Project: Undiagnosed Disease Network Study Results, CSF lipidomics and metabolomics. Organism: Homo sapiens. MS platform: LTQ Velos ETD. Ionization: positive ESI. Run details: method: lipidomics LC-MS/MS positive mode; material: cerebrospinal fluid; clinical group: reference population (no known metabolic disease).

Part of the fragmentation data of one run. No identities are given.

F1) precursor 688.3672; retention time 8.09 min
95.856|13.5
124.854|10.8
177.899|9.5
178.012|9.5
184.074|100.0
204.051|11.2
234.857|9.6
333.768|9.4
379.965|10.8
404.721|10.0
505.893|11.2
550.874|13.0
613.028|9.6
653.958|10.3

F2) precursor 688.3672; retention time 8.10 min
670.356|4.5
671.442|100.0

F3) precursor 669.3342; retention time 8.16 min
181.027|16.0
245.095|6.8
283.111|10.4
313.121|28.6
369.184|100.0
557.209|53.2
613.272|98.5
669.335|47.5

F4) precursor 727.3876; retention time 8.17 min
115.855|4.4
306.934|4.6
332.767|5.4
369.184|30.9
420.777|4.1
557.218|14.7
595.534|4.5
596.060|4.3
613.272|78.5
669.336|100.0
669.948|5.4
727.395|5.4

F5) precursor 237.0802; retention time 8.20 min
123.078|6.0
149.021|4.6
152.080|4.5
177.185|7.0
191.078|6.0
201.196|8.1
219.173|100.0

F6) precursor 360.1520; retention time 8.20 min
285.230|4.8
311.133|57.6
325.337|6.8
343.067|100.0

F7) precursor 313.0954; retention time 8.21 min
107.053|6.1
207.034|5.8
208.033|7.5
209.029|5.7
210.013|1.7
223.029|6.8
224.029|8.6
225.044|20.8
226.044|25.3
227.041|22.8
241.039|11.1
242.040|14.9
243.035|12.1
313.097|100.0

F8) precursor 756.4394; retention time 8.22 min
669.333|100.0
738.411|5.3
739.428|10.8
747.369|15.3

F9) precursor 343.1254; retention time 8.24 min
133.099|16.3
211.200|20.4
213.097|18.7
240.285|18.6
243.252|18.2
255.207|57.6
269.091|20.3
271.314|20.0
282.347|21.4
283.258|28.4
285.053|20.8
307.204|16.3
325.218|100.0
326.196|21.0

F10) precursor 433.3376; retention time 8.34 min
133.081|13.7
166.091|7.8
205.118|12.0
206.094|10.5
223.158|100.0
372.383|4.9
373.311|13.7
400.293|19.6
401.308|56.3
414.455|16.6
415.507|53.4

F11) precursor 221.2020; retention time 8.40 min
109.086|4.3
123.123|4.4
125.084|7.5
133.157|5.0
147.182|5.8
149.160|4.3
151.142|7.5
161.170|20.7
163.170|17.8
177.132|4.6
179.208|13.5
193.153|14.1
203.147|100.0
204.139|7.1

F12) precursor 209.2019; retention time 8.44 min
121.139|2.6
124.140|3.6
135.122|1.8
139.175|10.7
149.116|11.1
151.094|7.3
152.137|10.7
163.214|4.6
167.102|13.1
177.209|1.9
181.176|2.6
191.066|40.8
192.125|6.6
209.205|100.0
